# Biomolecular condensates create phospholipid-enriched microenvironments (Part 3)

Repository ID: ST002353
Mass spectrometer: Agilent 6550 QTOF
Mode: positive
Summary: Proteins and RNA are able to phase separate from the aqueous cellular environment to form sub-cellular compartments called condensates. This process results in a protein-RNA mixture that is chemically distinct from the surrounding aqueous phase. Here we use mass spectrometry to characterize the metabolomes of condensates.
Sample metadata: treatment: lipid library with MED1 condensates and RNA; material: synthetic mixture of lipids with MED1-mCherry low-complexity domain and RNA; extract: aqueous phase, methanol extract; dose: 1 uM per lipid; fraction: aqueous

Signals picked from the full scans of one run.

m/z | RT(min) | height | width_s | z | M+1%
413.371 | 9.04 | 6.6e3 | 47 | - | -
407.189 | 9.04 | 6.5e3 | 5 | - | -
372.304 | 9.04 | 6.4e3 | 7 | - | -
373.305 | 9.04 | 5.8e3 | 42 | - | -
157.060 | 9.04 | 5.4e3 | 9 | - | -
207.173 | 9.04 | 5.0e3 | 30 | - | -
265.214 | 9.04 | 4.4e3 | 30 | - | -
706.452 | 9.04 | 3.9e3 | 9 | - | -
703.022 | 9.06 | 1.6e4 | 12 | 1 | 62
707.018 | 9.06 | 1.1e4 | 9 | 1 | 48
178.108 | 9.06 | 1.0e4 | 11 | - | -
411.360 | 9.06 | 1.0e4 | 69 | - | -
357.310 | 9.06 | 1.0e4 | 48 | - | -
363.322 | 9.06 | 9.9e3 | 52 | - | -
429.331 | 9.06 | 8.1e3 | 49 | - | -
198.153 | 9.06 | 8.0e3 | 27 | - | -
235.058 | 9.07 | 4.3e4 | 16 | 1 | 13
469.400 | 9.07 | 6.6e3 | 43 | - | -
359.290 | 9.07 | 5.8e3 | 43 | - | -
400.332 | 9.07 | 5.2e3 | 16 | - | -
275.248 | 9.07 | 4.9e3 | 7 | - | -
218.139 | 9.07 | 4.6e3 | 23 | - | -
242.178 | 9.07 | 4.3e3 | 17 | - | -
270.250 | 9.07 | 3.8e3 | 7 | - | -
253.179 | 9.09 | 7.2e3 | 46 | - | -
643.105 | 9.09 | 7.0e3 | 17 | - | -
716.493 | 9.09 | 6.3e3 | 28 | - | -
1053.029 | 9.09 | 4.9e3 | 4 | - | -
295.261 | 9.09 | 3.9e3 | 12 | - | -
482.409 | 9.09 | 3.9e3 | 8 | - | -
374.288 | 9.09 | 3.8e3 | 10 | - | -
257.181 | 9.11 | 1.0e4 | 20 | - | -
194.114 | 9.11 | 6.6e3 | 15 | - | -
328.278 | 9.11 | 5.5e3 | 13 | - | -
385.131 | 9.11 | 5.0e3 | 40 | - | -
397.372 | 9.11 | 4.9e3 | 18 | - | -
288.212 | 9.11 | 4.8e3 | 13 | - | -
264.159 | 9.11 | 4.5e3 | 13 | - | -
346.333 | 9.12 | 1.6e4 | 12 | 1 | 32
258.243 | 9.12 | 1.6e4 | 11 | - | -
524.022 | 9.12 | 9.4e3 | 8 | 1 | 54
1051.031 | 9.12 | 5.8e3 | 8 | - | -
204.109 | 9.12 | 5.4e3 | 4 | - | -
300.242 | 9.12 | 5.2e3 | 11 | - | -
358.282 | 9.12 | 5.1e3 | 6 | - | -
186.095 | 9.12 | 4.7e3 | 13 | - | -
171.109 | 9.12 | 4.5e3 | 12 | - | -
297.211 | 9.12 | 4.0e3 | 8 | - | -
353.012 | 9.14 | 3.5e4 | 13 | - | -
220.145 | 9.14 | 2.9e4 | 13 | - | -
238.154 | 9.14 | 2.6e4 | 13 | - | -
700.026 | 9.14 | 2.0e4 | 11 | - | -
701.022 | 9.14 | 1.9e4 | 11 | 1 | 47
641.108 | 9.14 | 1.5e4 | 17 | 1 | 33
1047.034 | 9.14 | 1.4e4 | 10 | 1 | 52
399.107 | 9.14 | 1.2e4 | 32 | - | -
922.010 | 9.14 | 1.1e4 | 74 | - | -
523.023 | 9.14 | 9.6e3 | 8 | 2 | 53
1045.038 | 9.14 | 9.3e3 | 11 | 1 | 72
350.244 | 9.14 | 8.2e3 | 47 | - | -
698.526 | 9.14 | 4.7e3 | 6 | - | -
497.430 | 9.14 | 4.6e3 | 37 | - | -
228.162 | 9.14 | 4.4e3 | 24 | - | -
865.644 | 9.14 | 4.3e3 | 25 | - | -
1145.001 | 9.14 | 4.3e3 | 6 | - | -
125.071 | 9.16 | 2.9e4 | 28 | - | -
252.171 | 9.16 | 1.5e4 | 13 | - | -
296.210 | 9.16 | 8.4e3 | 12 | - | -
796.991 | 9.16 | 7.5e3 | 13 | - | -
361.233 | 9.16 | 3.8e3 | 6 | - | -
139.087 | 9.17 | 2.8e4 | 17 | - | -
343.258 | 9.17 | 2.0e4 | 60 | - | -
239.160 | 9.17 | 1.3e4 | 13 | 1 | 28
387.285 | 9.17 | 1.1e4 | 66 | - | -
575.550 | 9.17 | 8.5e3 | 13 | - | -
249.073 | 9.17 | 8.2e3 | 17 | - | -
794.995 | 9.17 | 8.1e3 | 13 | - | -
199.103 | 9.17 | 7.9e3 | 40 | - | -
341.242 | 9.17 | 7.3e3 | 12 | - | -
275.123 | 9.17 | 5.4e3 | 35 | - | -
180.139 | 9.17 | 4.1e3 | 10 | - | -
389.265 | 9.17 | 4.0e3 | 7 | - | -
412.359 | 9.17 | 4.0e3 | 9 | - | -
461.359 | 9.19 | 3.6e4 | 95 | - | -
301.214 | 9.19 | 1.8e4 | 97 | - | -
383.328 | 9.19 | 1.7e4 | 12 | - | -
715.490 | 9.19 | 1.5e4 | 32 | - | -
559.520 | 9.19 | 1.3e4 | 13 | 1 | 47
264.196 | 9.19 | 9.5e3 | 22 | - | -
263.125 | 9.19 | 7.8e3 | 46 | - | -
344.227 | 9.19 | 7.6e3 | 51 | - | -
561.534 | 9.19 | 5.9e3 | 10 | - | -
835.588 | 9.19 | 4.9e3 | 11 | 2 | 121
371.000 | 9.21 | 1.9e4 | 17 | - | -
329.245 | 9.21 | 1.9e4 | 34 | - | -
262.180 | 9.21 | 1.8e4 | 18 | - | -
573.535 | 9.21 | 1.0e4 | 12 | 1 | 43
415.316 | 9.21 | 9.2e3 | 52 | - | -
259.196 | 9.21 | 8.9e3 | 15 | - | -
285.175 | 9.21 | 7.2e3 | 10 | - | -
245.180 | 9.21 | 6.2e3 | 15 | - | -
265.182 | 9.21 | 5.8e3 | 8 | - | -
659.196 | 9.21 | 5.7e3 | 12 | - | -
414.286 | 9.21 | 5.7e3 | 33 | - | -
386.317 | 9.21 | 5.3e3 | 41 | - | -
262.105 | 9.21 | 4.8e3 | 6 | - | -
258.208 | 9.21 | 4.5e3 | 6 | - | -
191.143 | 9.21 | 4.3e3 | 11 | - | -
214.145 | 9.21 | 4.2e3 | 21 | - | -
685.072 | 9.21 | 4.0e3 | 13 | - | -
485.430 | 9.21 | 4.0e3 | 17 | - | -
665.073 | 9.21 | 3.9e3 | 5 | - | -
723.004 | 9.21 | 3.8e3 | 10 | - | -
428.284 | 9.21 | 3.7e3 | 5 | - | -
138.091 | 9.22 | 3.8e4 | 71 | - | -
371.255 | 9.22 | 2.5e4 | 88 | - | -
197.154 | 9.22 | 2.0e4 | 100 | - | -
315.233 | 9.22 | 1.8e4 | 7 | - | -
341.280 | 9.22 | 1.8e4 | 99 | - | -
719.010 | 9.22 | 1.3e4 | 14 | 1 | 32
441.369 | 9.22 | 9.4e3 | 57 | - | -
372.996 | 9.22 | 7.5e3 | 15 | - | -
261.168 | 9.22 | 6.8e3 | 38 | - | -
259.160 | 9.22 | 6.1e3 | 14 | - | -
150.076 | 9.22 | 5.6e3 | 21 | - | -
401.335 | 9.22 | 5.4e3 | 27 | - | -
387.321 | 9.22 | 5.3e3 | 42 | - | -
429.367 | 9.22 | 5.1e3 | 36 | - | -
255.161 | 9.22 | 4.9e3 | 9 | - | -
154.123 | 9.22 | 4.4e3 | 13 | - | -
244.194 | 9.22 | 4.1e3 | 8 | - | -
248.237 | 9.22 | 3.6e3 | 11 | - | -
283.203 | 9.24 | 4.2e4 | 64 | 1 | 22
547.520 | 9.24 | 3.1e4 | 13 | 1 | 39
411.286 | 9.24 | 2.2e4 | 108 | - | -
397.343 | 9.24 | 1.1e4 | 70 | - | -
373.269 | 9.24 | 1.1e4 | 63 | - | -
455.384 | 9.24 | 7.5e3 | 50 | - | -
199.134 | 9.24 | 6.7e3 | 19 | - | -
194.117 | 9.24 | 6.6e3 | 8 | - | -
303.201 | 9.24 | 6.5e3 | 11 | - | -
468.967 | 9.24 | 6.3e3 | 15 | - | -
407.071 | 9.24 | 5.6e3 | 13 | - | -
399.283 | 9.24 | 5.3e3 | 12 | - | -
345.274 | 9.24 | 4.8e3 | 37 | - | -
415.351 | 9.24 | 4.4e3 | 11 | - | -
318.060 | 9.24 | 4.2e3 | 4 | - | -
202.144 | 9.24 | 4.1e3 | 12 | - | -
72.044 | 9.24 | 3.9e3 | 8 | - | -
194.154 | 9.24 | 3.9e3 | 10 | - | -
318.301 | 9.26 | 4.6e4 | 11 | 1 | 25
210.135 | 9.26 | 4.3e4 | 12 | 1 | 19
545.504 | 9.26 | 2.7e4 | 11 | 1 | 39
721.507 | 9.26 | 1.8e4 | 93 | - | -
474.268 | 9.26 | 1.5e4 | 92 | - | -
427.354 | 9.26 | 1.1e4 | 69 | - | -
345.237 | 9.26 | 9.9e3 | 63 | - | -
276.194 | 9.26 | 7.2e3 | 6 | - | -
123.099 | 9.26 | 6.5e3 | 40 | - | -
286.241 | 9.26 | 6.5e3 | 7 | - | -
262.252 | 9.26 | 5.3e3 | 33 | - | -
358.287 | 9.26 | 4.9e3 | 4 | - | -
297.206 | 9.26 | 4.4e3 | 8 | - | -
348.184 | 9.26 | 4.4e3 | 6 | - | -
455.418 | 9.26 | 4.3e3 | 4 | - | -
222.186 | 9.26 | 3.9e3 | 8 | - | -
159.077 | 9.27 | 2.2e4 | 15 | - | -
343.224 | 9.27 | 2.1e4 | 63 | - | -
312.226 | 9.27 | 1.3e4 | 4 | - | -
533.503 | 9.27 | 1.2e4 | 10 | - | -
261.144 | 9.27 | 1.0e4 | 10 | - | -
332.109 | 9.27 | 6.0e3 | 6 | - | -
531.489 | 9.29 | 2.8e4 | 11 | 1 | 40
399.322 | 9.29 | 1.5e4 | 90 | - | -
222.147 | 9.29 | 1.4e4 | 9 | - | -
401.263 | 9.29 | 1.0e4 | 9 | - | -
234.186 | 9.29 | 9.0e3 | 62 | - | -
106.049 | 9.29 | 7.5e3 | 4 | - | -
379.183 | 9.31 | 3.9e4 | 18 | 1 | 18
327.263 | 9.31 | 1.8e4 | 7 | - | -
344.115 | 9.31 | 1.6e4 | 14 | - | -
309.042 | 9.31 | 1.3e4 | 10 | - | -
462.362 | 9.31 | 1.1e4 | 68 | - | -
446.260 | 9.31 | 1.0e4 | 7 | - | -
401.301 | 9.31 | 1.0e4 | 65 | - | -
747.479 | 9.31 | 7.7e3 | 30 | - | -
413.283 | 9.32 | 1.7e4 | 54 | - | -
342.015 | 9.32 | 1.5e4 | 55 | - | -
517.473 | 9.34 | 4.4e4 | 10 | 1 | 41
354.012 | 9.34 | 3.3e4 | 7 | - | -
503.457 | 9.36 | 3.2e4 | 8 | - | -
660.118 | 9.39 | 3.5e4 | 7 | - | -
655.124 | 9.40 | 4.9e4 | 14 | - | -
657.120 | 9.40 | 2.1e4 | 6 | - | -
510.319 | 9.42 | 4.9e4 | 10 | - | -
345.070 | 9.49 | 2.3e4 | 21 | - | -
262.239 | 9.55 | 2.9e4 | 8 | - | -
130.050 | 9.55 | 2.1e4 | 12 | - | -
349.018 | 9.57 | 1.8e4 | 13 | - | -
323.135 | 9.59 | 2.5e4 | 46 | - | -
